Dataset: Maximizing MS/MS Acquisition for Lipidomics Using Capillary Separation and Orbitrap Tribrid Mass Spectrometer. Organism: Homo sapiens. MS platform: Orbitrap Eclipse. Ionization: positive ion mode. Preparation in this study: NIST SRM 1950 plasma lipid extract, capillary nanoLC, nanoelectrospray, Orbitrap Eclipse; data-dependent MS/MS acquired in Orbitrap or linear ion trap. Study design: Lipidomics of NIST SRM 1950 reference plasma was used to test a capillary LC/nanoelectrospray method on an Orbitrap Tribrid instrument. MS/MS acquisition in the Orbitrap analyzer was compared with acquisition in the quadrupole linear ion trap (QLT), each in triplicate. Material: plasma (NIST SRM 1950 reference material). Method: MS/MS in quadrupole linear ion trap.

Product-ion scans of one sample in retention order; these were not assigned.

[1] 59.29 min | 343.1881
**VS, > 50 %** 72.9851; 91.0790; 104.9531; 163.0440; 220.0800
**S, 20–50 %** 202.0450; 327.0800
**M, 5–20 %** 54.9811; 57.0610; 74.9940; 98.9440; 101.0120; 115.0160; 139.1070; 145.0311; 183.0980; 185.1481; 203.1760; 213.0251; 242.1100; 325.1750; 326.7240

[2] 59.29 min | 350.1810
**VS, > 50 %** 98.9601; 146.9911; 147.9380; 171.0551
**S, 20–50 %** 87.0520; 100.0561; 101.0400; 117.0841; 120.1460; 150.0580; 209.2501; 230.0450; 248.2700; 301.3000; 315.1300; 331.8790
**M, 5–20 %** 71.0780; 97.0220; 159.1771; 208.1810; 279.1810; 284.9030

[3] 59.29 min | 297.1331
**VS, > 50 %** 56.8960; 226.0280; 226.9660; 227.8900
**S, 20–50 %** 73.0031; 74.9110; 98.9951; 122.0481; 159.0250; 282.1001; 283.9380
**M, 5–20 %** 57.9411; 82.0160; 89.0381; 93.0340; 96.9431; 158.0270; 174.9601; 228.2121; 229.1970; 229.9260; 262.0160

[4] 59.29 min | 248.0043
**VS, > 50 %** 109.0011; 127.9610; 129.0821; 158.8390; 161.8951; 163.9511; 192.1591; 229.8620; 230.2801
**S, 20–50 %** 70.8780; 98.8681; 100.9590; 116.1560; 125.1370; 129.9100; 134.9011; 136.1040; 141.0310; 175.0361; 220.0150; 224.8190; 237.9471

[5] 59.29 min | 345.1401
**VS, > 50 %** 98.8950; 107.9370; 223.2140
**S, 20–50 %** 87.0671; 102.0500; 141.9800; 170.8410; 187.0020; 215.1451; 216.2120; 218.0230; 221.9921; 222.8080; 244.2610; 247.1390; 269.2810; 318.0440; 328.2700
**M, 5–20 %** 84.9420; 198.9390; 218.9490; 246.2090

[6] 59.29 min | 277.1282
**VS, > 50 %** 235.1510
**S, 20–50 %** 56.9600; 157.1371
**M, 5–20 %** 109.0981; 132.9990; 158.9261; 160.9630; 171.1230; 176.8851; 178.9770; 183.1300; 185.0680; 217.0990; 221.0130; 241.0091; 259.1241
**W, ≤ 5 %** 130.9751; 187.0880; 205.2260; 231.0630

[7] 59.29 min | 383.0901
**VS, > 50 %** 212.9990; 327.0781
**S, 20–50 %** 71.0060; 84.9121; 216.2231; 242.0701; 253.0320; 261.1390; 268.3380; 269.0010; 277.3340; 295.1260; 305.3170; 349.0461; 364.9191
**M, 5–20 %** 99.0481; 112.1230; 176.8921; 218.9950; 223.2351; 267.9620; 293.1640

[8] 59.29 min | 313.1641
**VS, > 50 %** 54.9691; 91.0971; 225.0840
**S, 20–50 %** 81.0421; 92.0370; 149.0621; 150.0220
**M, 5–20 %** 99.0721
**W, ≤ 5 %** 79.0560

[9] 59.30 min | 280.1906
**VS, > 50 %** 148.9800; 149.9711
**M, 5–20 %** 57.0090; 58.8981; 87.9271; 101.0330; 207.1041
**W, ≤ 5 %** 58.0281; 95.0400; 238.2390

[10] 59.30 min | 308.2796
**VS, > 50 %** 58.9520
**M, 5–20 %** 57.0140; 117.1061
**W, ≤ 5 %** 122.9690

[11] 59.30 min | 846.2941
**VS, > 50 %** 224.9830; 426.1660
**S, 20–50 %** 221.0810; 295.2121; 296.0740; 493.9221; 602.5810
**M, 5–20 %** 160.9790; 226.8411; 239.0551; 298.7890; 299.1320; 327.9950; 365.0550; 384.4060; 411.0620; 421.3870; 473.1091; 603.2040; 691.9720; 717.4400; 802.4330

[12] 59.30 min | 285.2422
**VS, > 50 %** 87.9990; 99.1370; 141.9670; 143.0360; 144.1160; 159.9160; 268.9840
**S, 20–50 %** 54.9960; 56.9871; 71.0860; 89.0280; 215.9940; 267.0920
**M, 5–20 %** 62.9650; 68.9480; 83.1131; 109.0260; 124.8630; 160.9031; 188.0060; 197.0511; 244.0661

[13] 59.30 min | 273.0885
**VS, > 50 %** 255.1370
**S, 20–50 %** 56.8920; 71.0540; 134.8610; 141.8990; 158.0070; 161.2001; 177.1691; 214.9841; 217.2101; 218.8591; 244.9440
**M, 5–20 %** 69.0840; 81.0850; 92.8880; 149.9461; 157.1800; 174.9810; 199.2060; 200.9941; 217.7730; 231.0260

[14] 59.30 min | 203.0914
**VS, > 50 %** 160.9861
**S, 20–50 %** 133.0310; 147.0100; 185.0350
**M, 5–20 %** 54.9110; 69.0180; 81.0851; 91.0910; 95.1220; 105.0340; 109.0960; 114.9961; 116.0030; 117.0631; 120.9900; 142.9160; 144.0700; 145.1291; 145.9311; 157.0730; 169.9100; 175.0870

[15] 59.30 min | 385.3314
**VS, > 50 %** 225.0641
**S, 20–50 %** 99.0400; 149.0070; 221.1360; 239.0610
**M, 5–20 %** 73.0160; 91.0340; 159.8860; 166.9211; 169.9660; 171.9510; 216.0480; 227.0210; 243.9771; 295.0520; 299.0351; 313.2310
**W, ≤ 5 %** 54.9200

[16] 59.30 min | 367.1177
**VS, > 50 %** 101.0690
**S, 20–50 %** 58.9710; 244.9960
**M, 5–20 %** 84.9960; 159.0031; 218.1220; 226.8130; 227.1270; 243.8820; 279.7831; 332.1800
**W, ≤ 5 %** 80.9050; 179.9471; 204.0171; 226.1541; 261.9460

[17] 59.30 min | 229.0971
**VS, > 50 %** 100.1090
**S, 20–50 %** 69.0131; 108.0691
**M, 5–20 %** 54.9291; 88.0000; 114.1020; 115.1021
**W, ≤ 5 %** 95.0500; 142.1270

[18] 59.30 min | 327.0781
**VS, > 50 %** 221.0721; 238.9991
**S, 20–50 %** 98.9770
**M, 5–20 %** 70.9931; 72.8990; 153.0980; 225.0580; 226.9840; 230.1791; 233.1580; 233.8981; 310.1360
**W, ≤ 5 %** 123.1270; 251.0331

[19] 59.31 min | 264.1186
**VS, > 50 %** 204.0871; 222.0900
**M, 5–20 %** 89.0760; 95.0061; 101.0440; 123.1051; 124.1230; 131.8310; 134.0271; 145.8680; 147.0580; 151.1361; 155.1980; 161.8800; 164.1170; 188.1480; 189.9340; 217.9570; 219.0951; 220.9680; 231.8770; 246.1250

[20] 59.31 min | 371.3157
**VS, > 50 %** 72.9450; 91.0320; 284.9250; 287.1041
**S, 20–50 %** 111.0450; 128.9731; 149.0070; 301.0471; 354.9181; 355.3681; 357.0531
**M, 5–20 %** 74.9010; 92.1260; 93.0550; 97.0710; 112.1270; 130.0270; 147.9761; 149.9821; 151.0271; 186.9160; 286.0691

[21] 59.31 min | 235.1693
**VS, > 50 %** 56.9771; 58.9780; 83.1090; 95.0230
**S, 20–50 %** 68.9990; 81.0320; 93.0761; 97.0460; 105.0321; 106.9621; 111.0700; 118.9490; 137.1370; 145.1290; 149.1140; 159.0110; 161.0781; 166.8880; 181.0931; 190.9951; 210.7690; 219.0750

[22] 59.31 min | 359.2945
**VS, > 50 %** 99.0240
**S, 20–50 %** 100.0161
**M, 5–20 %** 54.9460; 73.0740; 91.0690; 177.0850; 270.0990
**W, ≤ 5 %** 225.9230

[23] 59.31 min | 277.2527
**VS, > 50 %** 235.1561
**S, 20–50 %** 56.9330; 156.9601; 158.9500
**M, 5–20 %** 93.0550; 95.0191; 109.0910; 123.0220; 131.1490; 133.1530; 137.1070; 147.1751; 163.0680; 165.0730; 171.0511; 175.0850; 176.8880; 179.0951; 183.1510; 205.0360; 219.2071; 221.1340

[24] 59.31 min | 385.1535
**VS, > 50 %** 110.9720; 129.0640
**S, 20–50 %** 101.0930; 146.9180; 355.0850
**M, 5–20 %** 56.9960; 71.0171; 73.0050; 91.0741; 148.9750; 167.0210; 221.0730; 222.2001; 225.8590; 226.2810; 227.0920; 228.1151; 239.8791; 241.0501; 285.0220; 297.9741; 302.0060

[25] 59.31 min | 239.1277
**VS, > 50 %** 54.9870; 56.9170; 69.0170; 95.0310; 185.0401; 223.0130
**S, 20–50 %** 85.0520; 91.0211; 97.0740; 98.9420; 100.0690; 105.0780; 111.0070; 114.0270; 121.0440; 122.9961; 157.0330; 159.0430; 170.9991; 181.0900; 197.0450; 213.2260

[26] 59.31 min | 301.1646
**VS, > 50 %** 241.9750; 254.9200
**S, 20–50 %** 95.1040; 98.9281; 214.8940; 215.9391; 259.9581; 283.0690; 285.0760
**M, 5–20 %** 57.9040; 109.0180; 113.1240; 120.9231; 123.1240; 140.9371; 145.1061; 147.0250; 159.0731; 162.9671; 173.2160; 211.1710; 243.0981

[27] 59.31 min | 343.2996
**VS, > 50 %** 72.9411; 91.0380; 104.9691; 163.0300; 219.9620
**S, 20–50 %** 101.0020; 202.0041; 325.2090
**M, 5–20 %** 54.8940; 56.8950; 75.0580; 92.0811; 93.0910; 100.1081; 111.0920; 119.0721; 133.0700; 139.1050; 143.0630; 178.8990; 191.1211; 326.9861

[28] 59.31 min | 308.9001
**VS, > 50 %** 59.0111
**M, 5–20 %** 56.9501; 117.1460; 291.2401
**W, ≤ 5 %** 176.0940

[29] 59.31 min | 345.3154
**VS, > 50 %** 222.0320
**S, 20–50 %** 204.1490
**M, 5–20 %** 327.1050
**W, ≤ 5 %** 91.0951; 121.0881; 149.1511; 177.1500; 261.0580

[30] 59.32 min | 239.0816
**VS, > 50 %** 73.0080; 91.0790; 221.1221
**S, 20–50 %** 88.9470; 104.9700
**M, 5–20 %** 56.9551; 58.9230; 69.0150; 70.9550; 81.0760; 83.0150; 97.0511; 119.1240; 121.1370; 122.8981; 133.0000; 137.0660; 149.0320; 163.0541; 164.9720; 166.9361; 210.9801

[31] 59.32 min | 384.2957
**VS, > 50 %** 58.9300; 116.9791
**S, 20–50 %** 56.9570; 242.0771; 349.2340
**M, 5–20 %** 59.8911; 85.9540; 100.9890; 143.1270; 155.2040; 187.0120; 197.1610; 199.1330; 204.2080; 210.0841; 251.1740; 254.8510; 313.0871; 323.6750; 338.1831; 342.1220; 366.2380

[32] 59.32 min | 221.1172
**VS, > 50 %** 72.9741; 91.0680; 92.0751; 204.0011
**S, 20–50 %** 74.0390
**M, 5–20 %** 85.9380; 87.0400; 95.0790; 106.0990; 166.0190
**W, ≤ 5 %** 161.9380; 194.0130; 208.1980

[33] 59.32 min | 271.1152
**VS, > 50 %** 54.9590; 88.0440; 142.0100; 253.0971
**S, 20–50 %** 56.9940; 68.9620; 81.0650; 85.0301; 95.0410; 98.9950; 109.1050; 111.0590; 121.0850; 135.1280; 145.0701; 147.0570; 159.1350; 175.1371; 201.1880; 229.0240
**M, 5–20 %** 131.1361; 171.0431

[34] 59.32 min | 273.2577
**VS, > 50 %** 255.1640
**S, 20–50 %** 68.9450; 81.0771; 95.0901; 108.9610; 121.0711; 123.1480; 133.0710; 147.0800; 157.0250; 161.0000; 175.1390; 215.0560; 230.8880
**M, 5–20 %** 56.9880; 85.0131; 162.9950; 168.0611; 173.0311; 187.1311; 189.2050; 216.9681

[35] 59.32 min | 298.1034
**VS, > 50 %** 54.9130; 228.0890
**S, 20–50 %** 99.0350; 227.1520
**M, 5–20 %** 72.9920; 82.9360; 87.0781; 90.8910; 92.0630; 93.0620; 97.0131; 108.9840; 123.0700; 126.0460; 135.0470; 200.1551; 226.2340; 228.9870; 230.0210; 251.9710; 282.1871; 283.8400

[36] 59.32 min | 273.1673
**VS, > 50 %** 257.1960
**S, 20–50 %** 56.9470; 69.0650; 71.1050; 104.9700; 107.0690; 109.1260; 121.1051; 135.0820; 136.9891; 145.0180; 149.0320; 159.0940; 164.9281; 201.0630; 219.1190; 229.2810
**M, 5–20 %** 113.0370; 147.0520; 175.0731; 189.1520; 215.0940

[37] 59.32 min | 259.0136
**VS, > 50 %** 55.0201; 56.9950; 99.0730; 100.9450; 110.9761; 128.9500; 149.1321; 156.9000; 158.9510; 175.1700; 185.0291; 203.0381; 215.0050; 216.9831
**S, 20–50 %** 70.9580; 137.0540; 142.1231; 154.9261; 167.1600; 188.9700; 212.9600; 241.0441

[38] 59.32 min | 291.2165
**VS, > 50 %** 56.9631
**S, 20–50 %** 58.9950; 70.9540; 92.8840; 97.1030; 101.0640; 115.1111; 120.9011; 133.1130; 135.1570; 137.1600; 170.9901; 179.0761; 212.8080; 217.1451; 273.0600
**M, 5–20 %** 68.9580; 148.9661; 193.0441; 221.0830; 226.9831; 263.1320

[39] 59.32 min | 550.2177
**VS, > 50 %** 221.1540; 222.1490; 223.0170; 224.9571; 239.0710; 240.0190; 240.9720
**S, 20–50 %** 149.0271; 166.9960; 223.9480; 225.8060; 226.9261; 228.0671; 242.0720; 296.0820; 297.1110; 297.9621; 300.0490; 301.0040; 302.1071; 370.1770; 372.0301

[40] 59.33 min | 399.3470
**VS, > 50 %** 57.0580; 71.0520; 83.0571; 87.9970; 101.0840; 111.0460; 128.9431; 198.8320; 199.1850; 199.9060; 215.0640
**S, 20–50 %** 57.9600; 72.0590; 98.9801; 102.1091; 241.0190; 258.7460; 259.1571; 292.7450; 300.1970
**M, 5–20 %** 168.0050; 371.9840

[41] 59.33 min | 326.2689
**VS, > 50 %** 59.0650
**S, 20–50 %** 56.9750; 70.9590; 85.0410; 121.0910; 183.1310
**M, 5–20 %** 69.9530; 88.1091; 88.9851; 95.1160; 99.0701; 100.0370; 136.9740; 153.8310; 161.0431; 164.9610; 200.2040; 231.2170; 234.0380; 280.0060; 308.1241; 309.6920

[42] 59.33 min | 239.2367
**VS, > 50 %** 72.9741; 91.0870; 221.1091
**S, 20–50 %** 89.0620; 105.0260
**M, 5–20 %** 58.9820; 69.0031; 81.0330; 84.9500; 95.0450; 97.1161; 109.0140; 118.9310; 123.0330; 141.0460; 149.0530; 161.0200; 166.8810; 175.0031; 179.1231; 183.2200; 203.1210

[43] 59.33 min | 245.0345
**VS, > 50 %** 144.9931; 160.9310; 162.9480; 203.9281; 216.9930; 222.1171
**S, 20–50 %** 82.9830; 84.0910; 99.0351; 179.0520; 218.9261; 221.7870; 227.0541
**M, 5–20 %** 56.9440; 114.0081; 121.9371; 147.0380; 158.9251; 187.0030; 189.0990; 202.1420; 214.9000

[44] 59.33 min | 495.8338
**VS, > 50 %** 247.2151; 265.2211; 282.7090; 341.9150; 385.1060; 413.2201; 437.0491; 452.3050; 460.8571; 478.9660; 486.6971
**S, 20–50 %** 223.9140; 310.8100; 330.6580; 360.9000; 374.0471; 382.1920; 394.7320; 406.8461; 420.7170; 429.7750; 481.1561

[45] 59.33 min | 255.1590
**VS, > 50 %** 56.9860; 69.0481
**S, 20–50 %** 55.0260; 70.9981; 83.0970; 85.0540; 94.9990; 97.0750; 99.0090; 110.9380; 114.0230; 142.0260
**M, 5–20 %** 92.9520; 121.0621; 123.1001; 124.9140; 134.9970; 137.0400; 151.0210; 152.9220; 199.1160; 236.9981

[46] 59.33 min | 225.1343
**VS, > 50 %** 54.9030; 105.0240
**S, 20–50 %** 81.0220
**M, 5–20 %** 56.9871; 68.9760; 79.0380; 99.0210; 146.9350; 197.0691
**W, ≤ 5 %** 95.0320; 123.0461

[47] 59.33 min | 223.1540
**VS, > 50 %** 148.9771
**S, 20–50 %** 91.1000
**M, 5–20 %** 73.0070; 75.0580; 93.0871; 177.0400
**W, ≤ 5 %** 120.9550; 205.0581

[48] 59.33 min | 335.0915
**VS, > 50 %** 121.0081; 148.9691
**S, 20–50 %** 56.9670; 85.0410; 240.9530
**M, 5–20 %** 91.0100; 102.1330; 124.0470; 146.0351; 152.9170; 168.0341; 206.1110; 218.1060; 221.0060; 225.0271; 231.1340; 247.1680; 261.2561; 261.9310; 289.0920; 307.0191; 316.9450

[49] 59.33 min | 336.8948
**VS, > 50 %** 58.9060; 87.0770; 152.8720; 176.8461; 193.0811; 291.0860; 308.7301
**S, 20–50 %** 95.1300; 111.8931; 123.1281; 124.9970; 138.9350; 150.1070; 168.8241; 170.9750; 188.9290; 214.8000; 248.8120; 280.0390; 283.0161; 305.2531; 319.0190

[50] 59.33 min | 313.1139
**VS, > 50 %** 91.1050; 92.0201
**S, 20–50 %** 54.9260; 81.0080; 148.9150; 149.9830; 225.0840
**W, ≤ 5 %** 57.0190; 226.0690

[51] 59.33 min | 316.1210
**VS, > 50 %** 54.9710; 56.9850; 102.0800; 138.9890; 140.0611; 203.1680; 215.9950; 226.9751; 260.0070
**S, 20–50 %** 84.0380; 85.0430; 90.9970; 92.1210; 92.9930; 100.0690; 110.9930; 118.0000; 121.1440; 121.9990; 137.1310; 168.1000; 204.0070

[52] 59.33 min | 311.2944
**VS, > 50 %** 220.9921; 239.0150
**S, 20–50 %** 225.0110
**M, 5–20 %** 56.9640; 72.9960; 91.0301
**W, ≤ 5 %** 69.0181; 71.0530; 226.8050

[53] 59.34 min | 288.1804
**VS, > 50 %** 85.0911; 97.0091; 99.0451; 109.0520; 149.1310; 157.0830; 271.0991
**S, 20–50 %** 59.9450; 69.0300; 73.0720; 81.0221; 85.9731; 95.0920; 105.0540; 107.0831; 134.9690; 137.1030; 141.0711; 150.9270; 180.9271; 183.8620; 218.9731

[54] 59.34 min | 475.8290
**VS, > 50 %** 221.1131; 225.0050; 239.0530; 295.0540; 298.9901; 369.0850
**S, 20–50 %** 148.9260; 166.9940
**M, 5–20 %** 73.0321; 90.9710; 226.7530; 227.0570; 281.1340; 313.1370; 355.0780
**W, ≤ 5 %** 285.0010

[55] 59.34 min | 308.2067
**VS, > 50 %** 58.9300
**M, 5–20 %** 56.9671; 117.0790
**W, ≤ 5 %** 290.9700

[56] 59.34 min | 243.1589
**VS, > 50 %** 54.9400; 56.9500; 113.0900
**S, 20–50 %** 69.0480; 81.0960; 85.0361; 95.0160; 104.9541; 127.0790; 149.0100; 159.0711; 173.1680; 202.1470; 225.0061
**M, 5–20 %** 116.8750; 135.0180; 136.9210; 139.0520; 145.1111; 155.0040; 165.1300; 198.8301

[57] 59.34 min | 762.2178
**VS, > 50 %** 285.0190; 298.9940; 300.1010; 315.9800; 355.1760; 430.9780
**S, 20–50 %** 167.0481; 175.0660; 227.0101; 301.0490; 301.3500; 342.9960; 344.8550; 356.1290; 357.3310; 359.4240; 360.8080; 419.2640; 441.3170; 495.1710; 559.2260; 685.1280

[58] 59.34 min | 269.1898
**VS, > 50 %** 99.0061
**S, 20–50 %** 54.9241
**M, 5–20 %** 56.9880; 69.0370; 83.0380
**W, ≤ 5 %** 85.0380; 95.0850; 97.1270; 194.9090

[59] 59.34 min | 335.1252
**VS, > 50 %** 121.0100; 148.9121
**S, 20–50 %** 95.1041; 135.0330; 241.0041; 317.2010
**M, 5–20 %** 69.0121; 72.9750; 81.0560; 85.0850; 91.0461; 97.0570; 136.9591; 160.9100; 163.1721; 176.8570; 190.9020; 196.9560; 245.0051; 271.9771; 276.0740; 316.8390

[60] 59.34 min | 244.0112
**VS, > 50 %** 54.9491
**S, 20–50 %** 73.0291; 84.8791; 159.9400; 215.9820; 226.1260
**M, 5–20 %** 58.0860; 81.0361; 112.0511; 114.0350; 121.1220; 129.9320; 131.9690; 134.0031; 142.0230; 146.1871; 157.9150; 184.0960; 187.9820; 213.7940
**W, ≤ 5 %** 180.0390; 184.9890

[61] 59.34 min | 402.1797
**VS, > 50 %** 99.0500; 221.9650; 225.0681; 226.0621; 239.0350; 240.0240; 296.1530
**S, 20–50 %** 99.9960; 148.9451; 167.1090; 171.0870; 221.0030; 299.9840
**M, 5–20 %** 72.9450; 91.0590; 168.1161; 184.9430; 227.0401; 227.9510; 295.0351; 298.9831; 314.2700

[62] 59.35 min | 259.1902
**VS, > 50 %** 55.0080; 57.0560; 101.0370; 111.0710; 158.8710; 174.9491; 213.0930; 215.1190; 241.1160
**S, 20–50 %** 69.0111; 83.0580; 86.1010; 95.0510; 114.9820; 123.1210; 129.1071; 135.0901; 157.0330; 185.0670; 189.0870; 199.2051; 217.1690

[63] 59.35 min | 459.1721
**VS, > 50 %** 225.1080; 226.1560; 238.9960
**S, 20–50 %** 72.9920; 149.0190; 149.9190; 166.9331; 168.0290; 221.0940; 222.0041; 239.9350; 299.0090; 300.1280; 370.0961
**M, 5–20 %** 281.0431; 281.9910; 294.9930; 295.3070; 296.0461; 299.7600; 355.9881; 368.9780
